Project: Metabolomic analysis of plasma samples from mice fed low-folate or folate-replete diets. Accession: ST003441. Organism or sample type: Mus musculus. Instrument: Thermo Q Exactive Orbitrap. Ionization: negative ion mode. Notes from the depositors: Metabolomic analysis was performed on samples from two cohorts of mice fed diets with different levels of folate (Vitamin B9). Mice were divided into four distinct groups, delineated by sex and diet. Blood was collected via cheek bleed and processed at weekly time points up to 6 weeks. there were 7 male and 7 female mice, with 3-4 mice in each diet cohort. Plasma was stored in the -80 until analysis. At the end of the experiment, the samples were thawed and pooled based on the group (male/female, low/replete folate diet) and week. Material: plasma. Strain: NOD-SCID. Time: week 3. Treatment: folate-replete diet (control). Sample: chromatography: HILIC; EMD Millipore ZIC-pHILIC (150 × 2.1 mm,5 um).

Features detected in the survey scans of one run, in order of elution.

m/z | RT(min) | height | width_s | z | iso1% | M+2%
172.026 | 10.41 | 3.4e4 | 24 | - | - | -
206.047 | 10.43 | 7.2e4 | 35 | - | - | -
259.921 | 10.43 | 5.1e4 | 48 | - | - | -
258.039 | 10.43 | 4.1e4 | 10 | - | - | -
168.991 | 10.43 | 4.1e4 | 11 | - | - | -
327.034 | 10.43 | 3.5e4 | 10 | - | - | -
327.986 | 10.43 | 3.3e4 | 8 | - | - | -
174.955 | 10.45 | 2.4e5 | 29 | - | - | -
310.903 | 10.45 | 2.3e5 | 27 | - | - | -
194.940 | 10.45 | 1.5e5 | 33 | - | - | -
298.914 | 10.45 | 1.0e5 | 35 | - | - | -
204.914 | 10.45 | 8.4e4 | 29 | - | - | -
222.916 | 10.45 | 6.4e4 | 27 | - | - | -
156.955 | 10.45 | 6.1e4 | 29 | - | - | -
140.966 | 10.45 | 4.5e4 | 37 | - | - | -
380.863 | 10.45 | 4.4e4 | 31 | - | - | -
134.961 | 10.45 | 4.3e4 | 35 | - | - | -
312.012 | 10.45 | 3.7e4 | 16 | - | - | -
436.859 | 10.45 | 3.3e4 | 32 | - | - | -
246.930 | 10.45 | 3.2e4 | 27 | - | - | -
162.961 | 10.47 | 1.4e5 | 33 | - | - | -
228.932 | 10.47 | 1.1e5 | 24 | - | - | -
358.881 | 10.47 | 1.1e5 | 27 | 1 | 26 | 18
188.940 | 10.47 | 1.0e5 | 30 | - | - | -
122.968 | 10.47 | 9.9e4 | 38 | - | - | -
260.024 | 10.47 | 8.0e4 | 14 | - | - | -
220.937 | 10.47 | 6.2e4 | 31 | - | - | -
140.978 | 10.47 | 5.8e4 | 37 | - | - | -
320.896 | 10.47 | 5.5e4 | 35 | - | - | -
337.899 | 10.47 | 5.0e4 | 38 | - | - | -
206.950 | 10.47 | 4.1e4 | 23 | - | - | -
234.933 | 10.47 | 3.9e4 | 29 | - | - | -
398.874 | 10.47 | 3.4e4 | 32 | - | - | -
258.921 | 10.49 | 2.5e5 | 51 | - | - | -
198.955 | 10.49 | 1.8e5 | 77 | - | - | -
280.903 | 10.49 | 7.3e4 | 36 | - | - | -
257.925 | 10.49 | 7.2e4 | 46 | - | - | -
94.977 | 10.49 | 3.4e4 | 22 | - | - | -
276.932 | 10.51 | 1.0e5 | 46 | - | - | -
134.973 | 10.51 | 1.0e5 | 30 | - | - | -
468.960 | 10.51 | 8.7e4 | 17 | - | - | -
389.986 | 10.51 | 8.5e4 | 17 | - | - | -
328.926 | 10.51 | 4.3e4 | 43 | - | - | -
390.982 | 10.53 | 2.8e5 | 19 | 1 | 15 | 7
442.963 | 10.53 | 2.8e5 | 16 | 1 | 17 | 9
85.030 | 10.53 | 2.1e5 | 29 | - | - | -
205.833 | 10.53 | 1.8e5 | 176 | - | - | -
520.940 | 10.53 | 9.5e4 | 13 | - | - | -
408.993 | 10.53 | 6.1e4 | 14 | - | - | -
460.974 | 10.53 | 5.8e4 | 16 | - | - | -
206.997 | 10.53 | 3.2e4 | 20 | - | - | -
253.050 | 10.55 | 1.5e5 | 11 | - | - | -
312.110 | 10.55 | 5.5e4 | 12 | - | - | -
313.005 | 10.55 | 4.4e4 | 20 | - | - | -
111.009 | 10.57 | 2.9e5 | 18 | - | - | -
284.974 | 10.57 | 1.0e5 | 16 | - | - | -
231.051 | 10.57 | 8.0e4 | 8 | - | - | -
188.986 | 10.57 | 6.8e4 | 14 | - | - | -
130.999 | 10.57 | 5.8e4 | 13 | - | - | -
294.994 | 10.57 | 5.4e4 | 18 | - | - | -
282.108 | 10.57 | 3.8e4 | 13 | - | - | -
382.996 | 10.57 | 3.2e4 | 12 | - | - | -
233.078 | 10.59 | 3.3e5 | 11 | 1 | 9 | -
99.009 | 10.59 | 2.0e5 | 21 | - | - | -
307.152 | 10.59 | 1.6e5 | 13 | 1 | 11 | -
83.014 | 10.59 | 8.2e4 | 23 | - | - | -
152.981 | 10.59 | 7.1e4 | 17 | - | - | -
364.986 | 10.59 | 6.4e4 | 16 | - | - | -
255.060 | 10.59 | 5.9e4 | 10 | - | - | -
260.125 | 10.61 | 1.1e5 | 12 | - | - | -
472.087 | 10.61 | 3.2e4 | 10 | - | - | -
120.013 | 10.63 | 3.0e5 | 12 | - | - | -
80.965 | 10.63 | 2.9e5 | 14 | - | - | -
243.024 | 10.63 | 1.8e5 | 14 | - | - | -
300.992 | 10.63 | 1.3e5 | 12 | - | - | -
151.985 | 10.63 | 8.7e4 | 12 | - | - | -
474.935 | 10.63 | 8.6e4 | 11 | 1 | 24 | -
276.973 | 10.63 | 7.3e4 | 12 | - | - | -
366.964 | 10.63 | 5.1e4 | 13 | - | - | -
420.968 | 10.63 | 4.5e4 | 11 | - | - | -
269.013 | 10.65 | 2.8e5 | 13 | - | - | -
140.012 | 10.65 | 2.0e5 | 13 | - | - | -
124.020 | 10.65 | 1.2e5 | 13 | - | - | -
145.019 | 10.65 | 7.1e4 | 11 | - | - | -
246.028 | 10.65 | 6.9e4 | 14 | - | - | -
155.992 | 10.65 | 4.3e4 | 13 | - | - | -
501.023 | 10.65 | 4.1e4 | 8 | - | - | -
92.022 | 10.65 | 3.4e4 | 37 | - | - | -
402.018 | 10.65 | 3.2e4 | 6 | - | - | -
249.027 | 10.67 | 1.1e5 | 14 | - | - | -
309.006 | 10.67 | 5.2e4 | 11 | - | - | -
342.991 | 10.67 | 4.9e4 | 11 | - | - | -
407.021 | 10.67 | 4.9e4 | 7 | - | - | -
265.006 | 10.67 | 4.0e4 | 12 | - | - | -
318.980 | 10.67 | 3.9e4 | 10 | - | - | -
344.977 | 10.69 | 2.9e5 | 11 | 1 | 15 | -
166.997 | 10.69 | 2.9e5 | 8 | - | - | -
396.958 | 10.69 | 2.1e5 | 10 | 1 | 18 | 12
206.989 | 10.69 | 1.0e5 | 10 | - | - | -
343.981 | 10.69 | 6.5e4 | 11 | - | - | -
313.018 | 10.69 | 6.5e4 | 6 | - | - | -
326.966 | 10.69 | 6.1e4 | 10 | - | - | -
182.970 | 10.69 | 4.9e4 | 7 | - | - | -
429.003 | 10.69 | 4.8e4 | 7 | - | - | -
450.984 | 10.69 | 4.3e4 | 5 | - | - | -
293.136 | 10.69 | 3.6e4 | 14 | - | - | -
150.031 | 10.71 | 1.5e5 | 11 | - | - | -
105.038 | 10.71 | 6.8e4 | 10 | - | - | -
242.913 | 10.71 | 4.5e4 | 10 | - | - | -
332.993 | 10.71 | 4.1e4 | 7 | - | - | -
296.123 | 10.73 | 5.9e4 | 8 | - | - | -
274.141 | 10.75 | 2.7e5 | 11 | 1 | 13 | -
78.959 | 10.75 | 2.2e5 | 6 | - | - | -
422.954 | 10.75 | 1.1e5 | 11 | - | - | -
264.973 | 10.75 | 6.1e4 | 6 | - | - | -
500.931 | 10.75 | 4.1e4 | 10 | - | - | -
380.958 | 10.75 | 4.0e4 | 5 | - | - | -
421.957 | 10.75 | 3.2e4 | 7 | - | - | -
135.030 | 10.77 | 3.8e5 | 5 | - | - | -
372.972 | 10.77 | 2.1e5 | 5 | - | - | -
260.089 | 10.77 | 1.6e5 | 8 | - | - | -
239.034 | 10.77 | 1.1e5 | 10 | - | - | -
450.949 | 10.77 | 1.1e5 | 5 | - | - | -
201.052 | 10.77 | 6.9e4 | 7 | - | - | -
546.937 | 10.77 | 5.5e4 | 4 | - | - | -
358.976 | 10.77 | 5.3e4 | 7 | - | - | -
335.063 | 10.77 | 5.2e4 | 7 | - | - | -
224.916 | 10.77 | 5.0e4 | 6 | - | - | -
323.063 | 10.77 | 4.5e4 | 13 | - | - | -
371.975 | 10.77 | 4.5e4 | 5 | - | - | -
219.063 | 10.77 | 4.4e4 | 8 | - | - | -
404.944 | 10.77 | 4.3e4 | 10 | - | - | -
167.998 | 10.77 | 4.1e4 | 7 | - | - | -
256.896 | 10.77 | 3.8e4 | 6 | - | - | -
214.940 | 10.77 | 3.7e4 | 8 | - | - | -
192.920 | 10.77 | 3.5e4 | 10 | - | - | -
366.991 | 10.77 | 3.5e4 | 7 | - | - | -
330.902 | 10.79 | 2.5e5 | 6 | 1 | 15 | -
284.948 | 10.79 | 2.4e5 | 6 | - | - | -
390.869 | 10.79 | 1.9e5 | 6 | - | - | -
229.012 | 10.79 | 1.8e5 | 15 | - | - | -
372.859 | 10.79 | 1.4e5 | 6 | - | - | -
313.891 | 10.79 | 1.1e5 | 7 | - | - | -
261.029 | 10.79 | 1.1e5 | 10 | - | - | -
196.929 | 10.79 | 9.3e4 | 8 | - | - | -
408.880 | 10.79 | 9.0e4 | 5 | - | - | -
166.018 | 10.79 | 6.1e4 | 5 | - | - | -
210.008 | 10.79 | 5.8e4 | 6 | - | - | -
236.910 | 10.79 | 5.5e4 | 7 | - | - | -
348.913 | 10.79 | 4.9e4 | 6 | - | - | -
242.991 | 10.79 | 3.7e4 | 5 | - | - | -
314.958 | 10.79 | 3.3e4 | 13 | - | - | -
298.024 | 10.81 | 2.7e5 | 14 | 1 | 10 | -
330.954 | 10.81 | 1.8e5 | 8 | - | - | -
294.881 | 10.81 | 1.7e5 | 7 | - | - | -
336.994 | 10.81 | 6.8e4 | 8 | - | - | -
176.944 | 10.81 | 6.0e4 | 8 | - | - | -
256.918 | 10.81 | 5.7e4 | 25 | - | - | -
152.927 | 10.81 | 5.3e4 | 82 | - | - | -
216.917 | 10.81 | 4.6e4 | 37 | - | - | -
96.966 | 10.81 | 4.5e4 | 15 | - | - | -
374.960 | 10.81 | 3.9e4 | 8 | - | - | -
345.008 | 10.81 | 3.6e4 | 7 | - | - | -
408.931 | 10.81 | 3.5e4 | 5 | - | - | -
374.848 | 10.83 | 3.0e5 | 13 | 1 | 15 | -
259.013 | 10.83 | 2.7e5 | 11 | - | - | -
392.858 | 10.83 | 1.8e5 | 15 | 1 | 15 | -
315.880 | 10.83 | 1.3e5 | 17 | - | - | -
103.004 | 10.83 | 1.1e5 | 11 | - | - | -
288.997 | 10.83 | 9.6e4 | 10 | - | - | -
434.814 | 10.83 | 8.2e4 | 10 | - | - | -
316.035 | 10.83 | 7.0e4 | 14 | - | - | -
156.937 | 10.83 | 7.0e4 | 37 | - | - | -
366.975 | 10.83 | 6.6e4 | 8 | - | - | -
224.024 | 10.83 | 5.7e4 | 12 | - | - | -
434.852 | 10.83 | 4.9e4 | 26 | - | - | -
525.994 | 10.83 | 4.2e4 | 32 | - | - | -
419.012 | 10.83 | 3.7e4 | 63 | - | - | -
452.825 | 10.83 | 3.4e4 | 8 | - | - | -
326.990 | 10.83 | 3.2e4 | 7 | - | - | -
193.036 | 10.85 | 3.7e5 | 19 | 1 | 8 | -
139.007 | 10.85 | 3.6e5 | 63 | - | - | -
333.060 | 10.85 | 1.8e5 | 11 | 1 | 16 | -
135.945 | 10.85 | 1.6e5 | 13 | - | - | -
96.960 | 10.85 | 1.4e5 | 7 | - | - | -
255.913 | 10.85 | 1.2e5 | 24 | - | - | -
454.814 | 10.85 | 1.2e5 | 11 | - | - | -
335.880 | 10.85 | 1.1e5 | 12 | - | - | -
237.903 | 10.85 | 9.1e4 | 19 | - | - | -
376.836 | 10.85 | 8.4e4 | 10 | - | - | -
238.900 | 10.85 | 7.3e4 | 29 | - | - | -
357.000 | 10.85 | 5.6e4 | 11 | - | - | -
410.920 | 10.85 | 4.4e4 | 8 | - | - | -
352.891 | 10.85 | 4.3e4 | 12 | - | - | -
302.052 | 10.85 | 3.3e4 | 23 | - | - | -
480.831 | 10.85 | 3.2e4 | 59 | - | - | -
274.873 | 10.85 | 3.2e4 | 32 | - | - | -
198.918 | 10.87 | 3.9e5 | 32 | - | - | -
308.058 | 10.87 | 2.4e5 | 48 | - | - | -
259.023 | 10.87 | 2.3e5 | 13 | - | - | -
